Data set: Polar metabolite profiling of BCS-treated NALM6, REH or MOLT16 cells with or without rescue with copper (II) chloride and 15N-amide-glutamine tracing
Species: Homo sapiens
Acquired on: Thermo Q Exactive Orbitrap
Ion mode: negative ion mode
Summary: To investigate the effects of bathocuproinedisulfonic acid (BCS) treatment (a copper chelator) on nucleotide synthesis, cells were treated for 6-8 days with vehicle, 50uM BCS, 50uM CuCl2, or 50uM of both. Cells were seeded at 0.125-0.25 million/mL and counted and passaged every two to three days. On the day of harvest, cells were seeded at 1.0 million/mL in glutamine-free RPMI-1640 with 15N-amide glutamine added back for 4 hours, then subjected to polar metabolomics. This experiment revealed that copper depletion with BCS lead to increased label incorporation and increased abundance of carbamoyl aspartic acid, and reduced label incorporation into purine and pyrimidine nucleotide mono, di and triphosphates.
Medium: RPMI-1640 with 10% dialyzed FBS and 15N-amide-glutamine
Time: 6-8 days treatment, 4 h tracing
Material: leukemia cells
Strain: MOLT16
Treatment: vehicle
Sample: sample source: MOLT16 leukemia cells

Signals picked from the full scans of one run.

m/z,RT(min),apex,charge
113.015,10.40,1.6e5,-
129.040,10.40,1.5e5,-
368.009,10.40,1.4e5,-
173.027,10.42,2.6e5,-
504.010,10.42,2.4e5,-
162.042,10.42,2.3e5,-
289.068,10.42,1.7e5,-
406.044,10.42,1.7e5,-
313.005,10.42,1.5e5,-
258.985,10.42,1.3e5,-
439.035,10.44,4.0e5,-
633.026,10.44,2.3e5,-
417.053,10.45,2.9e6,1
184.026,10.45,1.2e6,-
440.999,10.45,9.4e5,-
119.000,10.45,5.6e5,-
172.027,10.45,3.7e5,-
528.085,10.45,2.6e5,1
422.989,10.45,2.5e5,-
136.042,10.45,2.0e5,-
118.053,10.45,1.9e5,-
503.017,10.45,1.8e5,-
631.010,10.45,1.8e5,-
163.081,10.45,1.6e5,-
216.052,10.45,1.5e5,-
474.976,10.45,1.3e5,-
140.013,10.47,9.7e5,-
421.025,10.47,8.4e5,-
427.959,10.47,5.7e5,-
233.012,10.47,5.2e5,-
189.022,10.47,5.1e5,-
140.037,10.47,4.5e5,-
146.985,10.47,3.7e5,-
518.976,10.47,3.5e5,1
166.016,10.47,3.3e5,-
170.047,10.47,3.0e5,-
359.011,10.47,2.1e5,-
229.977,10.47,1.9e5,-
520.005,10.47,1.7e5,-
244.971,10.47,1.7e5,-
199.171,10.47,1.7e5,-
437.034,10.47,1.5e5,-
228.997,10.50,1.5e6,1
72.993,10.50,5.0e5,-
129.060,10.50,2.4e5,-
455.086,10.50,2.2e5,-
442.002,10.50,2.2e5,-
77.013,10.50,2.1e5,-
276.073,10.50,2.0e5,-
454.091,10.50,1.8e5,-
202.037,10.50,1.6e5,-
382.064,10.52,1.1e6,1
381.049,10.52,9.7e5,1
601.072,10.52,7.8e5,-
338.074,10.52,6.0e5,-
363.069,10.52,5.9e5,-
364.053,10.52,4.4e5,-
319.079,10.52,2.6e5,-
602.989,10.52,2.4e5,1
362.085,10.52,2.4e5,-
381.080,10.52,2.1e5,-
337.090,10.52,2.0e5,-
292.068,10.52,1.7e5,-
591.070,10.52,1.5e5,-
119.000,10.52,5.7e5,-
147.038,10.52,4.4e5,-
438.983,10.52,2.9e5,1
437.007,10.52,2.2e5,-
141.021,10.52,2.1e5,-
81.046,10.52,2.0e5,-
122.026,10.52,1.8e5,-
260.042,10.52,1.7e5,-
185.008,10.52,1.6e5,-
232.015,10.52,1.5e5,-
113.007,10.52,1.4e5,-
456.994,10.54,2.2e5,-
183.972,10.55,5.1e5,-
574.091,10.55,4.6e5,-
325.078,10.55,2.0e5,-
536.987,10.55,1.4e5,-
168.014,10.55,1.4e5,-
74.992,10.55,1.4e5,-
142.016,10.55,1.3e5,-
437.019,10.57,2.2e6,1
459.001,10.57,5.4e5,1
294.084,10.57,1.7e6,1
453.994,10.57,4.8e5,-
110.026,10.57,4.0e5,-
310.989,10.57,2.9e5,-
452.994,10.57,2.7e5,-
232.047,10.57,2.5e5,-
596.073,10.57,2.1e5,1
266.999,10.57,2.0e5,-
204.052,10.57,1.5e5,-
582.077,10.57,1.5e5,-
382.966,10.57,1.4e5,-
245.972,10.60,2.9e6,1
227.962,10.60,5.7e5,-
190.073,10.60,2.8e5,-
428.950,10.60,2.5e5,1
261.110,10.60,1.9e5,-
175.034,10.60,1.7e5,-
366.068,10.62,1.5e6,-
351.094,10.62,3.1e5,-
166.056,10.62,2.3e5,-
259.023,10.62,2.1e5,-
202.009,10.62,1.4e5,-
154.982,10.64,3.3e5,-
333.060,10.64,2.3e5,-
132.032,10.64,2.1e5,-
171.140,10.64,1.4e5,-
302.052,10.67,2.2e6,1
201.005,10.67,1.4e6,-
323.063,10.67,7.3e5,1
407.084,10.69,1.4e5,-
100.041,10.72,6.6e5,-
205.000,10.72,1.8e5,-
379.966,10.72,1.6e5,-
369.032,10.74,5.9e5,1
387.043,10.74,3.3e5,-
155.001,10.74,2.6e5,-
385.027,10.74,2.3e5,-
280.978,10.74,1.5e5,-
264.073,10.74,1.4e5,-
376.021,10.76,9.7e5,-
333.028,10.76,5.2e5,-
453.090,10.76,2.4e5,-
394.032,10.77,9.8e5,-
362.006,10.77,6.5e5,-
106.024,10.77,5.3e5,-
407.009,10.77,2.9e5,1
391.015,10.77,1.9e5,-
203.002,10.77,1.8e5,-
125.026,10.77,1.8e5,-
332.031,10.77,1.6e5,-
335.976,10.77,1.5e5,-
446.051,10.77,1.5e5,-
107.025,10.77,1.5e5,-
363.002,10.79,2.6e6,-
319.012,10.79,7.6e5,1
365.054,10.79,2.2e5,-
318.016,10.79,2.1e5,-
320.080,10.79,1.5e5,-
349.023,10.79,9.2e5,1
578.961,10.79,7.5e5,-
161.047,10.79,6.8e5,-
243.063,10.79,6.7e5,1
445.054,10.79,6.2e5,-
378.021,10.79,4.6e5,1
112.990,10.79,4.3e5,-
198.987,10.79,3.5e5,-
348.027,10.79,2.7e5,-
396.971,10.79,2.4e5,-
193.036,10.79,1.9e5,-
175.017,10.79,1.4e5,-
146.060,10.79,1.4e5,-
273.074,10.81,1.5e6,1
350.074,10.81,2.2e5,-
361.023,10.82,1.3e6,1
364.006,10.82,3.3e5,1
242.055,10.82,2.4e5,-
317.033,10.82,1.8e5,-
367.041,10.82,1.5e5,-
321.028,10.82,1.5e5,-
382.064,10.84,3.0e5,-
360.027,10.84,2.9e5,-
319.079,10.84,1.4e5,-
345.058,10.84,1.1e6,1
579.964,10.84,2.2e5,-
134.047,10.84,1.9e5,-
114.021,10.84,1.9e5,-
229.036,10.84,1.4e5,-
283.058,10.86,1.4e5,-
365.037,10.87,1.7e6,1
192.053,10.87,1.0e6,-
465.089,10.87,7.3e5,1
359.007,10.87,2.8e5,-
106.997,10.87,2.6e5,-
116.985,10.87,2.2e5,-
356.063,10.87,1.9e5,1
351.021,10.87,1.6e5,-
118.016,10.89,3.0e5,-
236.042,10.89,2.8e5,-
155.001,10.89,2.8e5,-
213.053,10.89,2.7e5,-
100.986,10.89,1.5e5,-
88.988,10.92,1.2e6,-
170.995,10.92,7.6e5,-
289.033,10.92,2.6e5,-
218.032,10.92,2.4e5,-
172.959,10.92,2.4e5,-
381.032,10.92,1.8e5,-
153.032,10.92,1.7e5,-
266.089,10.94,2.7e5,-
338.074,10.94,4.9e5,1
201.053,10.94,3.4e5,-
146.011,10.94,2.5e5,-
257.042,10.94,2.1e5,-
237.026,10.94,1.9e5,-
149.011,10.94,1.7e5,-
138.987,10.94,1.6e5,-
392.017,10.96,1.4e6,-
389.018,10.97,5.2e5,-
156.014,10.97,2.9e5,-
388.021,10.97,1.6e5,-
537.056,10.97,1.4e5,-
365.084,10.99,1.4e6,1
310.989,10.99,4.1e5,-
200.999,10.99,4.0e5,-
78.959,10.99,2.2e5,-
535.039,10.99,1.5e5,-
115.078,10.99,1.4e5,-
480.983,10.99,1.4e5,-
378.037,11.02,3.4e5,-
155.001,11.02,3.2e5,-
207.005,11.02,3.0e5,-
422.058,11.02,2.2e5,-
409.045,11.04,5.2e5,-
362.085,11.04,3.2e5,1
319.079,11.04,3.0e5,-
440.999,11.04,2.1e5,-
573.107,11.04,1.6e5,1
164.058,11.04,1.3e6,-
135.040,11.04,4.0e5,-
574.091,11.04,3.4e5,-
217.036,11.04,3.3e5,-
116.037,11.04,2.4e5,-
118.016,11.04,2.4e5,-
587.980,11.04,2.3e5,-
380.037,11.04,2.2e5,-
207.093,11.04,2.2e5,-
264.975,11.04,2.0e5,-
311.063,11.04,1.5e5,-
509.948,11.04,1.4e5,-
307.035,11.04,1.4e5,-
423.000,11.06,6.9e5,1
422.794,11.06,3.6e5,-
452.994,11.06,3.4e5,-
135.026,11.06,2.5e6,-
117.021,11.06,1.6e6,-
157.013,11.06,8.6e5,-
135.024,11.06,8.1e5,-
208.047,11.06,6.3e5,-
96.978,11.06,3.3e5,-
757.964,11.06,3.1e5,-
965.986,11.06,2.6e5,-
516.975,11.06,2.5e5,1
101.005,11.06,2.0e5,-
306.084,11.06,2.0e5,-
141.021,11.06,1.8e5,-
101.004,11.06,1.8e5,-
318.047,11.06,1.7e5,-
197.010,11.06,1.6e5,-
365.073,11.06,1.5e5,-
281.464,11.06,1.4e5,-
437.019,11.08,2.9e6,-
423.261,11.08,2.9e5,-
528.459,11.08,1.7e5,-
351.038,11.09,1.7e6,-
264.474,11.09,1.5e6,-
72.993,11.09,1.1e6,-
99.009,11.09,8.6e5,-
647.006,11.09,6.1e5,1
105.759,11.09,3.5e5,-
582.077,11.09,3.3e5,-
228.985,11.09,2.7e5,-
306.052,11.09,2.6e5,-
319.044,11.09,2.1e5,-
81.779,11.09,1.9e5,-
428.016,11.09,1.5e5,-
331.495,11.09,1.5e5,-
713.503,11.09,1.4e5,-
438.983,11.11,5.8e5,-
332.063,11.11,5.4e5,-
423.248,11.11,2.8e5,-
134.049,11.11,1.4e6,-
367.487,11.11,1.1e6,2
392.904,11.11,9.7e5,1
282.021,11.11,6.5e5,2
545.970,11.11,5.8e5,-
78.959,11.11,5.3e5,-
112.990,11.11,4.1e5,-
89.006,11.11,3.7e5,-
273.026,11.11,2.3e5,-
571.092,11.11,2.2e5,-
281.052,11.11,2.1e5,-
588.983,11.11,1.9e5,-
307.068,11.11,1.8e5,-
289.116,11.11,1.8e5,-
631.970,11.11,1.4e5,-
307.048,11.13,1.0e6,-
534.971,11.13,7.7e5,1
423.070,11.13,1.7e5,-
422.005,11.13,1.4e5,-
426.021,11.14,2.1e6,1
87.009,11.14,1.4e6,-
438.023,11.14,4.6e5,-
185.113,11.14,2.3e5,-
171.140,11.14,1.8e5,-
244.962,11.14,1.6e5,-
363.069,11.16,1.7e6,1
207.026,11.16,4.4e5,-
236.998,11.16,1.5e5,-
546.971,11.16,1.5e5,-
74.001,11.16,1.4e5,-
423.047,11.18,5.5e5,-
379.033,11.19,1.2e6,-
135.074,11.19,1.1e6,-
279.053,11.19,1.1e6,-
135.027,11.19,1.1e6,-
135.048,11.19,4.2e5,-
135.041,11.19,3.7e5,-
91.022,11.19,3.3e5,-
437.007,11.19,2.9e5,-
278.057,11.19,2.6e5,-
176.021,11.19,2.4e5,-
417.042,11.19,2.2e5,-
266.052,11.19,2.1e5,-
346.057,11.19,2.0e5,-
207.096,11.19,1.9e5,-
290.008,11.19,1.9e5,-
563.936,11.19,1.4e5,-
101.004,11.19,1.4e5,-
447.993,11.19,1.4e5,-
402.996,11.21,1.5e5,-
303.036,11.21,5.4e5,1
135.018,11.21,2.2e5,-
129.058,11.21,1.8e5,-
148.035,11.21,1.7e5,-
460.004,11.21,1.5e5,-
549.941,11.21,1.4e5,-
380.065,11.24,4.2e5,-
86.025,11.24,2.3e5,-
104.036,11.24,2.0e5,-
166.056,11.24,1.7e5,-
291.084,11.26,5.0e5,-
135.043,11.26,2.1e5,-
338.967,11.26,1.6e5,-
350.042,11.28,4.2e5,-
109.042,11.28,2.6e5,-
309.047,11.28,2.5e5,-
424.056,11.28,1.9e5,-
602.988,11.28,1.9e5,-
261.073,11.28,1.6e5,-
99.009,11.31,7.3e5,-
459.002,11.31,5.2e5,-
154.949,11.31,2.3e5,-
352.042,11.31,2.2e5,-
234.063,11.31,2.1e5,-
177.005,11.31,1.9e5,-
368.009,11.31,1.5e5,-
335.074,11.33,6.4e5,1
667.025,11.33,2.9e5,-
130.016,11.33,2.1e5,-
267.036,11.33,1.5e5,-
333.058,11.33,1.4e5,-
362.042,11.35,1.4e5,-
87.009,11.36,1.1e6,-
135.026,11.36,9.8e5,-
363.038,11.36,5.3e5,-
112.990,11.36,2.7e5,-
245.042,11.36,1.8e5,-
422.786,11.36,1.5e5,-
106.024,11.36,1.4e5,-
388.967,11.38,1.4e5,-
317.016,11.38,3.5e5,-
357.971,11.38,2.0e5,-
201.053,11.41,1.4e6,-
228.997,11.41,1.2e6,-
117.021,11.41,9.4e5,-
372.004,11.41,2.0e5,1
438.995,11.41,1.8e5,-
417.061,11.41,1.6e5,1
580.026,11.41,1.6e5,-
445.005,11.41,1.5e5,-
391.033,11.43,6.0e5,-
390.037,11.43,1.9e5,-
127.005,11.43,9.0e5,-
128.001,11.46,2.4e6,-
341.073,11.46,8.1e5,-
232.028,11.46,2.7e5,-
129.057,11.46,1.5e5,-
154.976,11.46,1.5e5,-
261.062,11.46,1.4e5,-
261.949,11.48,1.4e6,1
303.084,11.48,8.5e5,1
214.018,11.48,5.0e5,-
360.058,11.48,1.7e5,-
351.057,11.48,1.5e5,-
206.032,11.51,1.2e6,-
135.026,11.51,7.2e5,-
135.073,11.51,4.4e5,-
184.987,11.51,3.4e5,-
285.073,11.51,2.7e5,1
135.040,11.51,2.1e5,-
451.074,11.51,2.1e5,-
162.042,11.51,1.7e5,-
127.017,11.51,1.4e5,-
111.010,11.53,1.7e6,-
188.021,11.53,9.9e5,-
